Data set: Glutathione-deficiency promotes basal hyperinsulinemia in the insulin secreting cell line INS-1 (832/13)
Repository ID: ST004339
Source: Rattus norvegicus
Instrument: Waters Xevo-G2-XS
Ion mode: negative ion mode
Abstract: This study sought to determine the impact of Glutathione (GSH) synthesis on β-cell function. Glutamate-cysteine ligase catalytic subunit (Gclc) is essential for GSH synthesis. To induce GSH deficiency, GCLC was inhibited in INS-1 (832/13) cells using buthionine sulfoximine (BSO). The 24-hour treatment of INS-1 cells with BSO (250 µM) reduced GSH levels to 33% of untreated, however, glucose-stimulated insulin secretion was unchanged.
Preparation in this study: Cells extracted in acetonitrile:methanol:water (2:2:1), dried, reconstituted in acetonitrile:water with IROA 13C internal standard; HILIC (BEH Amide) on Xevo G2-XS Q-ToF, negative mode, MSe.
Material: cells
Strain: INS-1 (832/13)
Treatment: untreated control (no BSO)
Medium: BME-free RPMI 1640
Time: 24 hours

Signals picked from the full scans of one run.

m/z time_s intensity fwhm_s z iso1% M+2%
366.026 449 8.1e3 3 - - -
275.086 449 5.1e4 3 - - -
184.985 449 4.3e4 3 - - -
285.120 449 8.8e3 1 - - -
166.974 450 4.0e4 3 - - -
148.964 450 3.4e4 3 1 3 -
304.115 450 6.8e3 3 - - -
226.942 450 2.5e4 2 1 8 5
244.951 450 1.7e4 3 - - -
1005.165 450 1.4e4 3 3 162 -
156.935 450 1.2e4 3 - - -
725.178 451 4.8e4 3 1 26 15
205.034 451 1.0e4 8 1 13 -
145.097 451 7.8e3 9 - - -
809.726 451 6.4e3 3 3 129 -
210.992 451 1.4e4 3 - - -
154.974 451 3.8e4 3 - - -
786.047 451 1.3e4 3 3 124 -
214.940 451 1.3e4 3 - - -
338.135 451 9.2e3 2 - - -
172.956 452 9.0e3 14 - - -
232.953 452 9.0e3 3 - - -
453.074 452 5.9e3 3 - - -
431.141 452 5.6e3 6 - - -
1179.580 452 5.1e4 2 2 125 -
609.079 452 1.3e4 3 1 30 -
136.963 452 1.2e4 7 - - -
203.103 452 9.2e3 9 - - -
563.125 452 8.6e3 4 1 35 -
482.100 452 3.4e4 2 1 18 11
429.126 452 2.6e4 2 1 19 -
325.183 452 1.7e4 4 1 23 7
320.656 452 1.2e4 3 - - -
362.119 452 7.4e3 3 - - -
380.678 453 4.4e4 3 2 33 -
407.130 453 2.6e4 2 1 19 8
642.322 453 1.2e4 3 1 31 -
236.904 453 1.0e4 5 - - -
580.143 453 7.8e3 2 - - -
850.073 453 6.8e3 3 3 137 -
